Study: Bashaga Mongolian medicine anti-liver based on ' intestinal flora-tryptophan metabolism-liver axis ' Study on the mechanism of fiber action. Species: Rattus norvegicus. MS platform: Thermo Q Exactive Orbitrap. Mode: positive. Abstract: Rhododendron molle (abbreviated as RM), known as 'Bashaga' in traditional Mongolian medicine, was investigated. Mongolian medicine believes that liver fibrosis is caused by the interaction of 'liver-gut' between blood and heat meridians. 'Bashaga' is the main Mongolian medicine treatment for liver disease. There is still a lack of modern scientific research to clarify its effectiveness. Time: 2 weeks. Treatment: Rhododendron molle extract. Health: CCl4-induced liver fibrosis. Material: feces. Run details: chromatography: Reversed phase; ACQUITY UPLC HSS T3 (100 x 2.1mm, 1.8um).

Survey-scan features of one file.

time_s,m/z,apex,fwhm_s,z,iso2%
704,924.270,3.2e5,28,-,-
706,396.347,2.4e6,15,-,-
706,741.476,2.2e6,9,-,-
706,714.535,1.3e6,6,-,-
706,697.449,1.3e6,9,-,-
706,736.520,1.1e6,9,-,-
706,661.465,8.2e5,17,1,-
706,492.338,6.3e5,30,-,-
706,573.413,4.1e5,47,-,-
706,584.422,3.0e5,15,-,-
708,916.656,2.2e6,9,1,-
708,523.361,1.2e6,11,1,-
708,960.682,1.1e6,9,-,-
708,670.509,8.8e5,6,-,-
708,384.347,7.7e5,19,-,-
708,575.355,3.4e5,13,-,-
708,306.243,2.1e5,13,-,-
711,877.586,1.8e6,6,-,-
711,245.190,1.7e6,6,-,-
711,611.464,1.3e6,51,-,-
711,921.612,1.1e6,11,-,-
711,419.352,9.7e5,9,-,-
711,219.174,8.5e5,11,-,-
711,607.491,7.7e5,11,-,-
711,691.512,4.8e5,32,-,-
711,606.509,4.6e5,49,-,-
711,443.388,4.4e5,36,-,-
711,593.366,4.2e5,23,-,-
711,599.412,4.0e5,24,-,-
711,605.476,3.6e5,51,-,-
711,663.480,3.5e5,32,-,-
711,265.253,2.8e5,13,-,-
711,457.367,2.0e5,17,-,-
713,469.329,2.1e6,11,1,-
713,833.559,1.8e6,6,-,-
713,479.350,1.4e6,11,1,-
713,429.336,1.2e6,13,-,-
713,453.334,1.1e6,9,-,-
713,587.410,9.0e5,15,1,-
713,397.349,7.2e5,26,-,-
713,592.527,5.6e5,9,-,-
713,720.473,5.0e5,15,-,-
713,570.546,3.9e5,9,-,-
713,624.522,2.4e5,24,-,-
713,382.205,2.4e5,13,-,-
715,411.308,1.5e6,6,-,-
715,455.334,1.4e6,9,-,-
715,789.532,1.3e6,6,-,-
715,439.357,1.1e6,11,-,-
715,719.471,6.2e5,11,-,-
715,522.597,4.8e5,17,1,-
715,648.489,3.7e5,28,-,-
715,563.356,2.8e5,34,-,-
715,455.314,2.7e5,28,-,-
717,483.344,2.5e6,11,1,-
717,645.412,2.5e6,15,1,-
717,675.516,2.0e6,32,1,-
717,745.506,1.9e6,6,1,-
717,413.378,1.2e6,11,-,-
717,479.334,9.6e5,30,1,-
717,670.561,7.8e5,41,-,-
717,659.486,6.1e5,30,-,-
717,505.350,5.6e5,17,-,-
717,755.578,3.9e5,17,-,-
717,595.433,3.8e5,26,-,-
717,532.411,3.3e5,43,-,-
717,427.303,3.1e5,34,-,-
717,554.412,3.1e5,34,-,-
717,521.455,2.8e5,11,-,-
717,561.485,2.7e5,43,-,-
717,431.313,2.5e5,17,-,-
717,427.246,2.4e5,26,-,-
717,450.431,2.3e5,21,-,-
717,519.277,2.3e5,15,-,-
717,638.535,2.1e5,21,-,-
717,673.529,1.9e5,36,-,-
719,701.480,1.3e6,9,-,-
719,633.506,1.0e6,11,1,-
719,612.467,6.1e5,36,-,-
719,380.209,6.0e5,15,-,-
719,636.489,5.1e5,13,-,-
719,964.781,4.9e5,34,-,-
719,462.463,4.5e5,49,-,-
719,632.493,4.3e5,21,-,-
719,689.495,4.2e5,39,-,-
719,601.444,2.8e5,24,-,-
719,625.444,2.7e5,26,-,-
719,705.489,2.6e5,9,-,-
719,465.166,2.2e5,24,-,-
721,608.473,1.8e6,6,1,-
721,455.350,1.4e6,9,-,-
721,657.453,1.1e6,6,-,-
721,751.459,9.1e5,13,1,-
721,130.154,9.1e5,79,-,-
721,293.247,8.3e5,11,-,-
721,415.357,7.7e5,11,-,-
721,593.512,4.8e5,21,-,-
721,971.743,2.7e5,32,-,-
721,331.207,2.6e5,21,-,-
721,380.301,2.3e5,36,-,-
